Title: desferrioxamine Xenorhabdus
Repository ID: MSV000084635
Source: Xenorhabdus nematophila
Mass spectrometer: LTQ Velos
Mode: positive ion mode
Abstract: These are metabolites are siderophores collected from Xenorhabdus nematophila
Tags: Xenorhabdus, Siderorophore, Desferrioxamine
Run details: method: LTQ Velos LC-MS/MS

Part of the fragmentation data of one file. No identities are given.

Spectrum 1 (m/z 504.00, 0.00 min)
ProductMz,Intensity [%]
146.987,1
149.953,2
227.005,2
240.055,3
244.214,100
246.983,11
358.050,4
376.053,3
486.048,1

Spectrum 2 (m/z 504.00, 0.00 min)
ProductMz,Intensity [%]
146.991,1
149.962,2
226.992,2
240.047,3
244.267,100
247.007,11
258.071,1
358.079,4
376.051,3
486.082,1

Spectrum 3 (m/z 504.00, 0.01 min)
ProductMz,Intensity [%]
146.980,1
149.956,2
226.975,2
240.045,3
244.235,100
246.981,10
358.042,4
376.032,3
486.021,1

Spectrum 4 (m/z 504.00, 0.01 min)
ProductMz,Intensity [%]
146.981,1
149.941,2
227.059,2
240.015,3
244.207,100
246.990,12
258.028,1
358.045,4
376.007,3
486.014,1

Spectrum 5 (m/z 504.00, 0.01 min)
ProductMz,Intensity [%]
147.008,2
149.978,2
227.017,2
240.064,3
244.241,100
247.030,11
258.091,1
358.079,4
376.062,3
487.055,1

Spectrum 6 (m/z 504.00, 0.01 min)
ProductMz,Intensity [%]
146.999,1
149.968,2
227.003,3
240.034,3
244.206,100
246.996,11
358.062,4
376.048,3

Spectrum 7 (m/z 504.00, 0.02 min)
ProductMz,Intensity [%]
146.980,2
149.949,2
227.003,2
240.045,3
244.176,100
246.991,12
258.057,1
358.051,4
376.053,3
486.012,1

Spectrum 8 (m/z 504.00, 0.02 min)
ProductMz,Intensity [%]
147.010,1
149.983,2
227.021,2
240.086,3
244.275,100
247.029,11
258.108,1
358.088,4
376.073,3

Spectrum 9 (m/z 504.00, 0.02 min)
ProductMz,Intensity [%]
146.999,1
149.921,2
226.966,2
240.041,3
244.201,100
246.999,11
358.041,4
375.995,3
485.984,1

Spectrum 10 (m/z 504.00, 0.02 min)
ProductMz,Intensity [%]
146.993,1
149.990,2
227.014,2
240.072,3
244.299,100
247.013,10
258.107,1
358.079,4
376.075,3
486.095,1

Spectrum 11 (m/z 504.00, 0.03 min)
ProductMz,Intensity [%]
146.999,1
149.956,2
227.019,2
240.061,3
244.290,100
247.020,10
358.092,3
376.086,3
486.096,1
487.071,1

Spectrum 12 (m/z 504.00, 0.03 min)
ProductMz,Intensity [%]
146.998,2
149.998,2
227.037,2
240.091,3
244.247,100
247.044,11
258.081,1
358.079,4
376.109,3
486.113,1

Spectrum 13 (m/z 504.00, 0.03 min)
ProductMz,Intensity [%]
146.976,1
149.974,2
227.010,2
240.067,3
244.246,100
247.008,12
258.085,1
358.047,4
376.045,3
486.154,1

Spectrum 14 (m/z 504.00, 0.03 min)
ProductMz,Intensity [%]
147.028,1
149.988,2
227.028,2
240.073,3
244.286,100
247.005,11
258.090,1
358.073,4
376.081,3
486.091,1

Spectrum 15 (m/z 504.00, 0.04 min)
ProductMz,Intensity [%]
147.010,2
150.018,2
227.030,3
240.058,4
244.136,100
247.028,14
258.098,1
358.103,5
376.076,4
486.060,1
487.045,1

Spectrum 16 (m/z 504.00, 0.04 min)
ProductMz,Intensity [%]
147.029,1
149.997,2
227.042,2
240.093,3
244.251,100
247.043,11
258.071,1
358.077,3
376.049,3
486.087,1

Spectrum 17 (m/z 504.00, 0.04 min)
ProductMz,Intensity [%]
146.968,2
149.969,3
226.962,4
240.020,4
244.030,100
246.985,16
258.020,2
358.021,5
376.039,5
486.025,1
487.007,1
504.000,25

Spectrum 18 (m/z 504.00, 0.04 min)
ProductMz,Intensity [%]
146.996,1
149.989,2
227.008,2
240.035,3
244.211,100
247.000,12
258.062,1
358.024,4
376.044,3

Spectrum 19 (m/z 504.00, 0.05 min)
ProductMz,Intensity [%]
146.974,1
149.947,2
227.073,2
240.049,3
244.223,100
247.008,11
358.055,4
376.037,3
486.044,1
503.999,23

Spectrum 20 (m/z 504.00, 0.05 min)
ProductMz,Intensity [%]
147.039,1
149.963,1
227.032,2
240.074,3
244.249,100
247.022,10
258.048,1
358.105,4
376.056,3
486.029,1

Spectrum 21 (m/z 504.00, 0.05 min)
ProductMz,Intensity [%]
146.977,1
149.965,2
226.999,2
240.040,3
244.215,100
246.994,11
358.055,4
376.036,3

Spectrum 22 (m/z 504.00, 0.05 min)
ProductMz,Intensity [%]
147.042,1
149.966,2
227.009,2
240.045,3
244.272,100
247.006,11
258.075,1
358.073,4
376.007,3
486.046,1

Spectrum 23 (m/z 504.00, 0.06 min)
ProductMz,Intensity [%]
146.966,2
150.003,2
227.019,2
240.069,3
244.214,100
247.021,11
258.056,1
358.031,4
376.060,3
486.029,1

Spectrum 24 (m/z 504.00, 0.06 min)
ProductMz,Intensity [%]
146.983,1
149.962,2
227.002,2
240.036,3
244.185,100
247.022,11
258.045,1
358.031,4
376.034,3

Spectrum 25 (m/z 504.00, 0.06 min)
ProductMz,Intensity [%]
146.997,1
149.924,2
226.987,2
240.028,3
244.220,100
246.988,11
358.020,4
376.013,3

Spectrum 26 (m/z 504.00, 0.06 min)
ProductMz,Intensity [%]
146.994,1
149.979,2
227.040,2
240.103,3
244.310,100
247.038,11
258.132,1
358.087,4
376.065,3
486.094,1

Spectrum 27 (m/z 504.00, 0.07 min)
ProductMz,Intensity [%]
146.995,1
149.981,2
226.995,2
240.019,3
244.260,100
246.999,10
258.042,1
358.060,4
376.036,3
486.050,1

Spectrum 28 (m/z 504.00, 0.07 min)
ProductMz,Intensity [%]
146.966,1
149.951,2
227.020,2
240.064,3
244.275,100
247.007,11
258.080,1
358.033,4
376.041,3
486.043,1

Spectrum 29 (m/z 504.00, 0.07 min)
ProductMz,Intensity [%]
147.064,1
149.961,2
227.012,2
240.046,3
244.241,100
247.009,11
358.085,4
376.085,3
486.052,1

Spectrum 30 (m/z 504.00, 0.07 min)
ProductMz,Intensity [%]
146.973,1
149.951,2
227.011,2
240.037,3
244.252,100
247.001,11
258.063,1
358.081,4
376.048,3
486.041,1

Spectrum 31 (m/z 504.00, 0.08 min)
ProductMz,Intensity [%]
147.005,1
149.988,2
227.020,2
240.056,3
244.277,100
247.009,11
258.062,1
358.122,4
376.075,3
486.053,1

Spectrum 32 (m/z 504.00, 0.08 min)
ProductMz,Intensity [%]
146.971,1
149.989,2
226.994,2
240.068,3
244.258,100
247.011,11
258.031,1
358.023,4
376.037,3
486.036,1

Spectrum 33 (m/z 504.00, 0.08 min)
ProductMz,Intensity [%]
146.995,1
149.992,2
227.036,2
240.062,3
244.267,100
247.023,11
358.089,4
376.100,3
487.049,1

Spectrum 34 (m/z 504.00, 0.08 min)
ProductMz,Intensity [%]
146.966,2
149.986,2
226.985,2
240.040,3
244.246,100
247.012,11
358.087,4
376.020,3

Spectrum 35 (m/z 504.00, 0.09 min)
ProductMz,Intensity [%]
147.097,2
150.017,3
222.048,1
227.027,4
240.079,5
244.069,100
247.028,22
258.125,2
358.089,7
376.057,7
407.148,1
486.070,2
487.047,2

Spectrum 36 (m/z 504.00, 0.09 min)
ProductMz,Intensity [%]
147.022,1
149.983,2
227.058,2
240.090,3
244.240,100
247.067,10
358.109,4
376.126,3
486.080,1

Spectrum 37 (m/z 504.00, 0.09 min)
ProductMz,Intensity [%]
146.958,1
149.957,2
227.002,2
240.044,3
244.268,100
246.981,11
358.038,4
376.054,3
486.032,1

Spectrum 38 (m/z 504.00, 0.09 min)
ProductMz,Intensity [%]
147.001,2
149.996,3
227.046,3
240.082,5
244.104,100
247.042,17
258.162,2
358.098,6
376.109,5
407.118,1
486.084,2
487.088,1

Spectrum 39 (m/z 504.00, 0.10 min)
ProductMz,Intensity [%]
147.098,1
149.975,2
227.022,2
240.064,3
244.254,100
247.036,11
358.086,4
376.066,3

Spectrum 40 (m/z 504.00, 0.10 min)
ProductMz,Intensity [%]
147.010,1
149.983,2
227.017,3
240.073,3
244.236,100
247.032,11
358.099,4
376.070,3
486.104,1

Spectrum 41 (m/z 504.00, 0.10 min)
ProductMz,Intensity [%]
146.995,1
149.946,2
227.000,2
240.053,3
244.216,100
247.004,11
358.042,4
376.052,3
486.020,1

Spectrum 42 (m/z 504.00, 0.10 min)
ProductMz,Intensity [%]
146.977,1
149.957,2
226.997,2
240.045,3
244.219,100
246.996,12
258.065,1
358.036,4
376.014,3

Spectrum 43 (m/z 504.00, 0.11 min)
ProductMz,Intensity [%]
146.985,1
149.982,2
226.992,2
240.038,3
244.209,100
247.005,11
258.037,1
358.038,4
376.027,3

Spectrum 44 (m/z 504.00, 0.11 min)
ProductMz,Intensity [%]
146.975,1
149.966,2
227.022,2
240.056,3
244.257,100
247.008,11
258.065,1
358.024,4
376.056,3
486.045,1

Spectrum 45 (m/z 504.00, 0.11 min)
ProductMz,Intensity [%]
147.027,2
149.973,2
226.995,2
240.049,3
244.200,100
247.019,10
358.046,4
376.028,3
486.022,1

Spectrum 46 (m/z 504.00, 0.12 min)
ProductMz,Intensity [%]
146.965,1
149.968,2
227.027,2
240.041,3
244.217,100
247.008,11
258.046,1
358.039,3
376.045,3
486.064,1

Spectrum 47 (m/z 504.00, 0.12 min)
ProductMz,Intensity [%]
146.997,1
150.030,2
226.981,2
240.049,3
244.204,100
246.997,11
258.050,1
358.033,4
376.035,3
486.016,1

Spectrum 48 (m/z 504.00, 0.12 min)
ProductMz,Intensity [%]
147.015,1
149.987,2
227.016,2
240.083,3
244.235,100
247.025,11
358.076,4
376.074,3
486.081,1

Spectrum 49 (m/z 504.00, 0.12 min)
ProductMz,Intensity [%]
147.085,1
149.985,2
227.044,2
240.085,3
244.271,100
247.053,10
258.100,1
358.101,4
376.088,3
486.166,1

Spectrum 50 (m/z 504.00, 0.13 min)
ProductMz,Intensity [%]
147.025,1
149.989,2
227.050,2
240.079,3
244.289,100
247.045,11
258.083,1
358.113,4
376.092,3
486.086,1

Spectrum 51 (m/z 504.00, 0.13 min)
ProductMz,Intensity [%]
147.033,2
149.963,3
222.100,1
226.968,4
240.030,5
244.037,100
246.994,17
258.043,2
358.004,6
376.003,5
486.029,2
487.014,2

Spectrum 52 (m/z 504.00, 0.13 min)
ProductMz,Intensity [%]
147.001,1
150.019,2
227.069,2
240.101,3
244.276,100
247.060,11
358.092,4
376.100,3
486.126,1

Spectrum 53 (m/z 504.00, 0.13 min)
ProductMz,Intensity [%]
147.014,1
149.989,2
227.029,2
240.085,3
244.291,100
247.033,12
258.093,1
358.082,4
376.114,3
486.105,1
487.095,1

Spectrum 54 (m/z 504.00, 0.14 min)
ProductMz,Intensity [%]
146.993,1
149.990,2
227.030,2
240.073,3
244.264,100
247.028,11
358.077,4
376.036,3
486.050,1

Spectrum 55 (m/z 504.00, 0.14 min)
ProductMz,Intensity [%]
146.983,1
149.969,2
226.982,2
240.054,3
244.240,100
247.001,11
258.038,1
358.056,4
376.031,3
486.036,1

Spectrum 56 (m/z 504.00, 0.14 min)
ProductMz,Intensity [%]
147.010,1
149.980,2
227.014,2
240.073,3
244.251,100
247.014,11
258.071,1
358.113,4
376.075,3
486.091,1

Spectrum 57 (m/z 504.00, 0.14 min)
ProductMz,Intensity [%]
147.013,1
149.995,2
227.019,2
240.052,3
244.271,100
247.026,11
258.071,1
358.063,4
376.084,3
486.096,1

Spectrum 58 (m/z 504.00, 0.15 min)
ProductMz,Intensity [%]
147.030,1
149.987,2
227.030,3
240.072,3
244.295,100
247.013,10
358.074,4
376.068,3
486.130,1

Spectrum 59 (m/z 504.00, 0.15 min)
ProductMz,Intensity [%]
147.006,1
149.992,2
227.044,2
240.067,3
244.265,100
247.007,11
258.142,1
358.080,4
376.076,3
486.047,1

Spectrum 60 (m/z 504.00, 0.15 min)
ProductMz,Intensity [%]
147.025,2
149.986,3
222.130,1
227.012,4
240.034,6
244.013,100
247.024,20
258.029,2
358.047,7
376.033,6
486.069,2
487.043,1
